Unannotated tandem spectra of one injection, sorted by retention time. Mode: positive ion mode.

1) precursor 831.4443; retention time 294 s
m_z <- c(120.081, 187.146, 207.115, 215.141, 217.136, 272.174, 277.119, 328.222, 343.209, 344.212)
rel <- c(175, 316, 107, 272, 181, 151, 155, 150, 999, 245)

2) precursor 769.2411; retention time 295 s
m_z <- c(110.070, 120.081, 129.101, 130.064, 136.077, 159.092, 162.092, 207.113, 208.118, 235.107)
rel <- c(159, 681, 116, 104, 226, 290, 125, 999, 137, 351)

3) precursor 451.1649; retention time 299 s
m_z <- c(117.010, 165.031, 175.017, 227.046, 231.082, 275.070, 321.030, 331.131, 332.129, 377.091)
rel <- c(144, 459, 999, 141, 124, 248, 140, 591, 122, 194)

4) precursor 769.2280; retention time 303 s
m_z <- c(110.073, 120.080, 129.103, 130.066, 136.075, 159.091, 162.093, 207.114, 208.117, 235.108)
rel <- c(106, 436, 218, 138, 187, 207, 131, 999, 87, 203)

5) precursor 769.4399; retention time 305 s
m_z <- c(110.073, 120.081, 121.083, 129.103, 136.077, 159.091, 207.113, 208.113, 235.108, 310.176)
rel <- c(157, 893, 139, 223, 165, 332, 999, 132, 262, 139)

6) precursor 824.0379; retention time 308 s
m_z <- c(110.073, 120.081, 129.102, 136.077, 159.091, 162.091, 207.114, 208.118, 235.108, 364.165)
rel <- c(105, 653, 254, 167, 219, 211, 999, 246, 341, 100)

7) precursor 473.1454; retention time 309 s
m_z <- c(205.032, 409.118, 409.174, 410.175, 473.146)
rel <- c(43, 62, 999, 149, 591)

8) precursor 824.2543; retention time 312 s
m_z <- c(110.071, 120.081, 129.103, 136.077, 159.088, 162.092, 207.114, 208.116, 235.109, 244.092)
rel <- c(97, 478, 89, 113, 87, 97, 999, 110, 224, 101)

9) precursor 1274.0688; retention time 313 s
m_z <- c(129.101, 230.114, 354.174, 358.174, 462.219, 469.203, 575.306, 761.410, 762.405, 874.492)
rel <- c(291, 999, 257, 899, 535, 258, 242, 316, 271, 275)

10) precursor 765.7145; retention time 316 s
m_z <- c(110.072, 120.082, 129.103, 136.076, 159.094, 184.074, 187.073, 207.114, 208.119, 235.112)
rel <- c(195, 786, 233, 230, 338, 216, 228, 999, 251, 180)

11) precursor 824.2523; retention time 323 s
m_z <- c(110.071, 120.080, 129.099, 136.075, 159.087, 162.092, 207.112, 208.116, 235.106, 315.127)
rel <- c(93, 513, 175, 163, 97, 84, 999, 128, 280, 113)

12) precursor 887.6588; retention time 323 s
m_z <- c(110.073, 120.081, 129.103, 136.075, 159.091, 162.093, 207.113, 208.117, 235.108, 310.174)
rel <- c(107, 645, 207, 113, 107, 107, 999, 139, 399, 117)

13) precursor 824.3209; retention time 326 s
m_z <- c(110.073, 120.080, 129.102, 133.062, 136.075, 159.092, 207.113, 208.116, 235.110, 244.094)
rel <- c(175, 448, 206, 96, 81, 141, 999, 155, 376, 101)

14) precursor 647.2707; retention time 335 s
m_z <- c(190.089, 255.112, 299.139, 300.143, 301.120, 301.146, 327.129, 441.169, 443.179, 647.267)
rel <- c(110, 67, 999, 158, 76, 61, 89, 97, 84, 110)

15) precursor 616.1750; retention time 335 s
m_z <- c(184.073, 498.144, 540.018, 555.174, 557.161, 558.167, 559.160, 614.167, 616.179)
rel <- c(54, 78, 42, 56, 383, 90, 46, 41, 999)

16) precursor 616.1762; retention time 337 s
m_z <- c(498.153, 555.165, 556.155, 557.071, 557.164, 558.035, 558.165, 559.173, 614.180, 616.175)
rel <- c(60, 27, 18, 26, 397, 17, 166, 59, 63, 999)

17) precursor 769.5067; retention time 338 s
m_z <- c(110.073, 120.081, 129.101, 136.076, 159.093, 184.074, 207.113, 208.116, 235.110, 767.477)
rel <- c(246, 472, 219, 186, 312, 315, 999, 161, 164, 160)

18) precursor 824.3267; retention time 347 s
m_z <- c(110.072, 120.081, 129.101, 136.075, 159.087, 162.092, 207.112, 208.113, 235.107, 244.095)
rel <- c(250, 999, 157, 261, 120, 157, 889, 157, 224, 127)

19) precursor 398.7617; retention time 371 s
m_z <- c(163.015, 181.025, 184.073, 213.055, 313.210, 319.194, 331.214, 337.205, 338.209, 339.223)
rel <- c(96, 51, 133, 56, 64, 118, 52, 999, 81, 78)

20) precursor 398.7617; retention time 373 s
m_z <- c(163.016, 184.077, 258.041, 313.202, 319.192, 320.180, 331.215, 337.205, 338.205, 339.211)
rel <- c(115, 131, 64, 84, 317, 81, 152, 999, 212, 87)

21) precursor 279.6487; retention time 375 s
m_z <- c(86.099, 125.001, 136.931, 172.953, 181.026, 184.073, 190.965, 198.968, 216.979, 240.101)
rel <- c(140, 518, 154, 150, 197, 999, 258, 224, 233, 189)

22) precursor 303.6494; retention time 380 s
m_z <- c(93.069, 104.107, 112.990, 125.000, 136.931, 184.074, 190.964, 198.967, 216.979, 228.975)
rel <- c(114, 194, 109, 153, 140, 999, 170, 154, 177, 174)

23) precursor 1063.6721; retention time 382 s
m_z <- c(104.108, 184.075, 483.250, 520.343, 521.346, 542.325, 543.328, 544.342, 545.345, 1063.672)
rel <- c(395, 615, 172, 999, 251, 257, 89, 866, 271, 87)

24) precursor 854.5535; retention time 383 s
m_z <- c(104.108, 146.982, 184.078, 337.275, 483.251, 484.254, 485.253, 542.325, 543.327, 544.331)
rel <- c(350, 80, 34, 37, 962, 230, 37, 999, 272, 49)

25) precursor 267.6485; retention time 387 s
m_z <- c(98.987, 124.999, 162.950, 172.953, 180.959, 181.025, 184.076, 190.965, 198.965, 216.982)
rel <- c(213, 422, 209, 415, 259, 262, 999, 739, 309, 375)

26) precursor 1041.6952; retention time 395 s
m_z <- c(104.108, 184.075, 478.333, 496.344, 497.348, 528.351, 546.360, 547.364, 548.366, 1041.696)
rel <- c(235, 489, 49, 999, 195, 55, 887, 259, 38, 134)

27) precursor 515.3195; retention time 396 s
m_z <- c(104.108, 146.983, 184.073, 240.100, 313.276, 449.198, 459.251, 460.260, 478.331, 479.338)
rel <- c(475, 230, 71, 52, 373, 80, 999, 70, 86, 43)

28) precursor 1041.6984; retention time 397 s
m_z <- c(104.109, 184.075, 459.251, 496.341, 518.325, 519.328, 522.360, 544.342, 546.362, 547.365)
rel <- c(139, 999, 67, 278, 181, 68, 365, 180, 241, 97)

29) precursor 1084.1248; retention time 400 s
m_z <- c(602.913, 639.758, 652.971, 656.789, 730.826, 803.876, 804.886, 821.882, 1066.107, 1067.110)
rel <- c(409, 293, 216, 190, 188, 999, 208, 286, 999, 440)

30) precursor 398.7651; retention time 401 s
m_z <- c(86.098, 125.002, 163.017, 184.075, 313.211, 319.197, 337.208, 338.212, 339.223, 357.229)
rel <- c(116, 123, 180, 214, 96, 288, 999, 118, 104, 62)

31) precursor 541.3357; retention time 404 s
m_z <- c(104.109, 146.984, 184.077, 240.103, 339.231, 339.292, 475.219, 485.269, 486.272, 504.350)
rel <- c(647, 190, 143, 70, 58, 263, 118, 999, 79, 164)

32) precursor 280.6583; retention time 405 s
m_z <- c(104.110, 112.992, 125.003, 154.946, 162.949, 172.955, 184.076, 190.967, 198.971, 216.984)
rel <- c(428, 170, 306, 194, 162, 269, 999, 303, 253, 394)

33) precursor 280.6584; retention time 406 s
m_z <- c(104.110, 136.934, 149.022, 154.943, 162.946, 172.953, 184.075, 190.964, 198.969, 216.981)
rel <- c(363, 193, 334, 236, 146, 247, 999, 425, 106, 295)

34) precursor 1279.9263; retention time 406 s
m_z <- c(104.108, 184.075, 185.079, 522.361, 523.360, 758.577, 759.581, 760.587, 1279.927)
rel <- c(84, 999, 42, 368, 83, 217, 99, 54, 65)

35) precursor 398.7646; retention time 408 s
m_z <- c(124.995, 163.019, 184.073, 313.207, 319.195, 321.210, 331.218, 337.207, 338.214, 355.218)
rel <- c(106, 148, 178, 125, 359, 76, 87, 999, 135, 127)

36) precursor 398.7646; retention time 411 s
m_z <- c(125.001, 132.077, 163.015, 184.075, 313.205, 319.195, 331.217, 337.207, 338.210, 339.213)
rel <- c(149, 341, 138, 231, 113, 251, 129, 999, 222, 66)

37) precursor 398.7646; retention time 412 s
m_z <- c(86.097, 125.002, 163.017, 184.075, 216.978, 313.209, 319.197, 331.220, 337.207, 338.210)
rel <- c(69, 99, 157, 238, 76, 73, 464, 114, 999, 204)

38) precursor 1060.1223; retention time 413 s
m_z <- c(560.907, 602.914, 639.764, 656.793, 730.831, 803.880, 804.889, 821.892, 1042.114, 1043.120)
rel <- c(185, 470, 238, 170, 183, 721, 171, 293, 999, 361)

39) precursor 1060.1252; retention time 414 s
m_z <- c(449.024, 584.902, 602.915, 639.763, 652.975, 730.828, 803.884, 821.896, 1042.113, 1043.112)
rel <- c(248, 201, 528, 269, 230, 192, 816, 245, 999, 348)

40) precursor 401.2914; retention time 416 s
m_z <- c(86.097, 125.001, 163.016, 184.073, 313.205, 319.198, 331.216, 337.206, 338.213, 339.222)
rel <- c(111, 134, 196, 357, 165, 258, 158, 999, 399, 211)

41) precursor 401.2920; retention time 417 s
m_z <- c(125.000, 163.019, 184.073, 313.208, 319.195, 331.219, 337.207, 338.212, 339.220, 355.215)
rel <- c(140, 188, 273, 131, 358, 130, 999, 261, 263, 108)

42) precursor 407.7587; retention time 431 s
m_z <- c(86.097, 124.999, 163.015, 181.026, 184.075, 189.006, 190.999, 264.267, 334.172, 335.165)
rel <- c(177, 184, 365, 150, 999, 196, 117, 237, 173, 183)

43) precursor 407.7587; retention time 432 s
m_z <- c(86.100, 125.000, 163.017, 170.996, 174.991, 184.074, 189.007, 203.021, 264.272, 335.167)
rel <- c(109, 296, 320, 107, 125, 999, 176, 146, 322, 140)

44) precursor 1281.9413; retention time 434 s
m_z <- c(104.108, 184.075, 185.078, 524.375, 525.379, 758.575, 759.579, 760.587, 1281.942)
rel <- c(51, 999, 56, 465, 138, 384, 169, 90, 147)

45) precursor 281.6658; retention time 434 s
m_z <- c(104.108, 112.991, 136.931, 162.951, 184.073, 190.963, 198.970, 210.973, 216.982, 228.980)
rel <- c(540, 356, 266, 250, 999, 333, 233, 210, 394, 252)

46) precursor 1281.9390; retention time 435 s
m_z <- c(104.108, 184.075, 185.078, 524.375, 525.379, 758.575, 759.578, 760.587, 1281.941)
rel <- c(48, 999, 53, 458, 132, 360, 156, 97, 140)

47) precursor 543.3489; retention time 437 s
m_z <- c(104.108, 146.983, 184.074, 281.051, 299.063, 300.066, 301.064, 341.307, 487.279, 506.369)
rel <- c(436, 239, 247, 85, 359, 163, 93, 205, 999, 84)

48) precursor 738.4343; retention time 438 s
m_z <- c(145.070, 147.048, 184.075, 185.077, 186.083, 189.095, 191.074, 235.100, 239.095, 240.095)
rel <- c(109, 404, 999, 99, 35, 50, 148, 38, 76, 41)

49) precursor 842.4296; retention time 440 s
m_z <- c(133.087, 147.048, 184.075, 281.053, 282.051, 299.064, 300.065, 301.062, 325.082, 842.431)
rel <- c(81, 64, 175, 107, 55, 999, 265, 144, 37, 37)

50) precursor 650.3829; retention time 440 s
m_z <- c(145.067, 146.982, 147.050, 147.104, 148.048, 149.047, 184.075, 189.095, 191.075, 239.100)
rel <- c(284, 76, 999, 91, 108, 129, 720, 101, 321, 92)

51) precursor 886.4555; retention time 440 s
m_z <- c(133.087, 184.075, 191.077, 281.053, 299.064, 300.067, 301.056, 341.306, 502.334, 627.537)
rel <- c(137, 264, 104, 154, 999, 393, 130, 127, 102, 263)

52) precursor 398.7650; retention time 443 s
m_z <- c(125.000, 163.018, 184.075, 311.302, 313.207, 319.196, 331.219, 337.207, 338.210, 339.218)
rel <- c(107, 208, 302, 127, 135, 356, 167, 999, 150, 158)

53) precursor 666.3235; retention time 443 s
m_z <- c(103.078, 147.048, 184.074, 185.075, 281.055, 299.013, 299.064, 300.066, 301.059, 664.473)
rel <- c(99, 115, 305, 81, 165, 75, 999, 344, 174, 116)

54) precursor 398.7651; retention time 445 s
m_z <- c(125.003, 163.018, 184.076, 311.302, 313.208, 319.200, 331.218, 337.207, 338.210, 339.222)
rel <- c(129, 121, 236, 74, 83, 287, 165, 999, 184, 156)

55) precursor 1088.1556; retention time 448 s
m_z <- c(184.076, 560.903, 602.918, 639.764, 652.971, 803.885, 804.892, 821.901, 1070.150, 1071.143)
rel <- c(246, 361, 658, 345, 264, 873, 303, 272, 999, 386)

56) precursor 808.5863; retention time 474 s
m_z <- c(146.983, 184.075, 185.078, 603.537, 625.518, 626.523, 749.514, 750.514, 806.573, 808.585)
rel <- c(143, 999, 55, 40, 93, 38, 75, 35, 35, 101)

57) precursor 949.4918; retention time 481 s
m_z <- c(147.049, 148.052, 184.074, 189.076, 191.073, 192.074, 324.994, 502.332, 947.486, 949.487)
rel <- c(111, 40, 114, 35, 65, 40, 38, 91, 33, 999)

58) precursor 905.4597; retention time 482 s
m_z <- c(109.104, 147.050, 184.076, 185.076, 189.092, 193.074, 284.008, 478.333, 786.600, 905.464)
rel <- c(33, 82, 449, 71, 47, 36, 34, 41, 43, 999)

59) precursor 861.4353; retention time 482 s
m_z <- c(145.067, 147.048, 148.049, 184.075, 192.078, 225.053, 284.000, 286.000, 603.537, 861.435)
rel <- c(19, 48, 18, 175, 23, 16, 33, 18, 34, 999)

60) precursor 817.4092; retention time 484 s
m_z <- c(184.074, 185.079, 186.079, 817.409)
rel <- c(999, 100, 32, 236)

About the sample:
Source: Homo sapiens
Mass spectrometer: maXis
Sample: material: plasma
Data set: S aureus infection biomarkers
Keywords: GNPS, Metabolomics, plasma, human
Repository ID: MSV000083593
